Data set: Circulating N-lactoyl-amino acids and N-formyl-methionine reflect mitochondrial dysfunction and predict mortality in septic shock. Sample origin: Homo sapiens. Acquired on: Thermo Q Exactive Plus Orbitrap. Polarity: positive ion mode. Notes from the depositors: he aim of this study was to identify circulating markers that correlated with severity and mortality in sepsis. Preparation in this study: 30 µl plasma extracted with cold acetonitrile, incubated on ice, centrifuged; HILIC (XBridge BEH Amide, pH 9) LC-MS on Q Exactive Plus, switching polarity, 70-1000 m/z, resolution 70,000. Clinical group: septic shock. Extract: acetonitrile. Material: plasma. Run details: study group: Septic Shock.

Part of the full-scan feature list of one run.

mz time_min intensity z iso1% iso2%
97.076 1.43 5.9e5 - - -
72.044 1.43 1.3e5 - - -
74.096 1.45 5.4e5 - - -
130.086 1.45 3.2e5 - - -
167.091 1.45 3.1e5 - - -
375.183 1.46 1.1e6 - - -
148.055 1.46 9.8e5 - - -
585.269 1.46 8.8e5 - - -
490.218 1.46 8.5e5 - - -
136.076 1.46 6.4e5 - - -
135.048 1.46 5.8e5 - - -
75.031 1.46 5.5e5 - - -
179.027 1.46 4.8e5 - - -
235.124 1.46 4.5e5 - - -
151.066 1.46 4.2e5 - - -
299.139 1.46 3.7e5 - - -
84.787 1.46 3.3e5 - - -
166.032 1.46 2.8e5 - - -
223.087 1.46 2.8e5 - - -
313.144 1.46 2.1e5 - - -
118.065 1.46 1.7e5 - - -
273.054 1.48 1.2e6 - - -
790.574 1.48 1.1e6 1 37 -
149.071 1.48 1.1e6 - - -
180.048 1.48 1.1e6 - - -
168.102 1.48 9.3e5 - - -
581.240 1.48 8.9e5 - - -
102.091 1.48 5.3e5 - - -
816.589 1.48 5.1e5 - - -
830.568 1.48 4.3e5 - - -
478.262 1.48 3.7e5 - - -
151.063 1.48 2.2e5 - - -
124.040 1.48 1.8e5 - - -
89.617 1.50 1.3e6 - - -
149.117 1.50 1.0e6 - - -
89.841 1.50 9.6e5 - - -
84.507 1.50 9.6e5 - - -
822.634 1.50 9.2e5 1 60 -
279.064 1.50 7.6e5 - - -
90.176 1.50 7.0e5 - - -
89.728 1.50 6.7e5 - - -
804.552 1.50 6.3e5 1 61 -
88.288 1.50 6.1e5 - - -
89.952 1.50 4.8e5 - - -
205.097 1.50 4.6e5 - - -
85.173 1.50 4.3e5 - - -
776.558 1.50 3.8e5 - - -
764.558 1.50 3.4e5 - - -
313.119 1.50 3.2e5 - - -
92.731 1.50 2.5e5 - - -
356.126 1.50 2.3e5 - - -
137.071 1.52 1.2e6 - - -
182.081 1.52 1.1e6 - - -
125.000 1.52 7.7e5 - - -
796.582 1.52 7.2e5 1 79 -
772.619 1.52 6.4e5 1 44 -
754.537 1.52 5.9e5 1 44 -
750.542 1.52 5.7e5 1 49 -
748.526 1.52 3.7e5 - - -
109.052 1.52 2.4e5 - - -
93.536 1.52 1.8e5 - - -
87.510 1.54 1.0e6 - - -
764.522 1.54 8.8e5 1 47 -
716.558 1.54 7.7e5 - - -
87.286 1.54 7.6e5 - - -
766.536 1.54 5.2e5 1 47 -
84.060 1.54 3.8e5 - - -
724.527 1.54 2.5e5 - - -
193.097 1.54 2.1e5 - - -
768.552 1.56 1.4e6 1 55 -
81.393 1.56 1.1e6 - - -
740.521 1.56 9.6e5 1 42 -
98.984 1.56 7.5e5 - - -
742.536 1.56 6.6e5 1 46 -
369.157 1.56 5.0e5 - - -
792.552 1.56 3.6e5 - - -
153.068 1.56 3.5e5 - - -
800.614 1.56 2.8e5 - - -
752.557 1.56 2.7e5 - - -
189.639 1.56 2.5e5 - - -
108.044 1.56 2.4e5 - - -
125.096 1.56 1.2e5 - - -
294.160 1.58 1.3e6 1 17 -
718.573 1.58 1.0e6 1 53 29
432.204 1.58 9.7e5 - - -
704.522 1.58 9.2e5 1 40 -
716.521 1.58 9.0e5 1 43 -
774.598 1.58 8.2e5 1 55 -
125.000 1.58 7.5e5 - - -
334.119 1.58 6.3e5 - - -
135.101 1.58 5.7e5 - - -
84.730 1.58 4.9e5 - - -
352.130 1.58 4.8e5 - - -
169.133 1.58 4.6e5 - - -
81.504 1.58 4.4e5 - - -
388.166 1.58 3.8e5 - - -
87.622 1.58 3.3e5 - - -
196.144 1.58 2.9e5 - - -
86.096 1.58 2.8e5 - - -
81.617 1.58 2.7e5 - - -
72.081 1.58 2.0e5 - - -
190.143 1.58 1.6e5 - - -
87.733 1.58 1.5e5 - - -
130.065 1.58 1.3e5 - - -
800.578 1.58 1.1e5 - - -
718.537 1.60 9.4e5 1 48 -
239.164 1.60 7.6e5 - - -
324.135 1.60 7.3e5 - - -
84.506 1.60 5.8e5 - - -
395.091 1.60 4.8e5 - - -
442.073 1.60 3.8e5 - - -
647.233 1.60 2.3e5 - - -
184.068 1.60 2.2e5 - - -
449.326 1.60 2.1e5 - - -
429.300 1.60 1.8e5 - - -
231.056 1.60 1.8e5 - - -
631.239 1.60 1.7e5 - - -
394.106 1.62 1.2e6 - - -
80.049 1.62 1.1e6 - - -
344.106 1.62 8.7e5 - - -
581.239 1.62 8.1e5 - - -
217.041 1.62 7.6e5 - - -
428.375 1.62 6.4e5 - - -
437.180 1.62 6.2e5 - - -
673.527 1.62 6.0e5 1 40 -
78.173 1.62 5.9e5 - - -
809.650 1.62 5.7e5 - - -
727.574 1.62 4.9e5 - - -
396.310 1.62 4.9e5 - - -
774.562 1.62 4.6e5 - - -
513.299 1.62 4.6e5 - - -
776.579 1.62 4.6e5 - - -
496.272 1.62 4.4e5 - - -
904.591 1.62 4.3e5 1 75 -
454.389 1.62 4.2e5 - - -
314.129 1.62 4.2e5 - - -
376.096 1.62 4.1e5 - - -
455.191 1.62 3.7e5 - - -
783.635 1.62 3.4e5 - - -
615.244 1.62 3.3e5 - - -
358.277 1.62 3.3e5 - - -
422.326 1.62 3.1e5 - - -
313.237 1.62 2.6e5 - - -
163.112 1.62 2.6e5 - - -
167.034 1.62 2.5e5 - - -
78.285 1.62 2.5e5 - - -
221.153 1.62 2.4e5 - - -
121.028 1.62 2.4e5 - - -
823.186 1.62 2.2e5 - - -
358.243 1.62 1.9e5 - - -
185.077 1.62 1.8e5 - - -
121.065 1.62 1.8e5 - - -
415.196 1.62 1.8e5 - - -
310.155 1.62 1.7e5 - - -
807.635 1.62 1.7e5 - - -
223.169 1.62 1.5e5 - - -
445.295 1.62 1.5e5 - - -
184.097 1.62 1.4e5 - - -
109.101 1.62 1.3e5 - - -
603.533 1.62 1.3e5 - - -
95.085 1.62 1.3e5 - - -
299.258 1.62 9.9e4 - - -
517.330 1.64 1.3e6 1 30 -
372.310 1.64 1.3e6 1 23 -
464.282 1.64 1.2e6 1 34 -
136.076 1.64 7.1e5 - - -
689.558 1.64 6.7e5 - - -
500.304 1.64 6.3e5 1 31 -
330.246 1.64 6.2e5 - - -
785.648 1.64 5.5e5 1 62 -
482.293 1.64 5.3e5 - - -
219.174 1.64 4.9e5 - - -
627.534 1.64 4.1e5 - - -
757.621 1.64 4.0e5 - - -
480.344 1.64 3.7e5 - - -
251.164 1.64 3.5e5 - - -
171.149 1.64 2.9e5 - - -
86.096 1.64 2.7e5 - - -
470.202 1.64 2.5e5 - - -
219.038 1.64 2.1e5 - - -
283.107 1.64 2.1e5 - - -
402.269 1.64 1.9e5 - - -
236.071 1.64 1.8e5 - - -
816.623 1.64 1.6e5 - - -
568.339 1.66 5.2e5 - - -
156.102 1.66 2.1e5 - - -
358.295 1.66 2.0e5 - - -
199.108 1.66 1.3e5 - - -
391.284 1.66 1.3e5 - - -
285.123 1.68 3.6e5 - - -
546.356 1.68 3.4e5 - - -
392.279 1.68 3.3e5 - - -
416.264 1.68 2.4e5 - - -
479.275 1.68 2.3e5 - - -
328.230 1.68 2.0e5 - - -
844.652 1.68 9.6e4 - - -
443.144 1.68 8.9e4 - - -
368.279 1.70 1.1e6 1 21 -
510.355 1.70 3.1e5 - - -
165.070 1.70 3.0e5 - - -
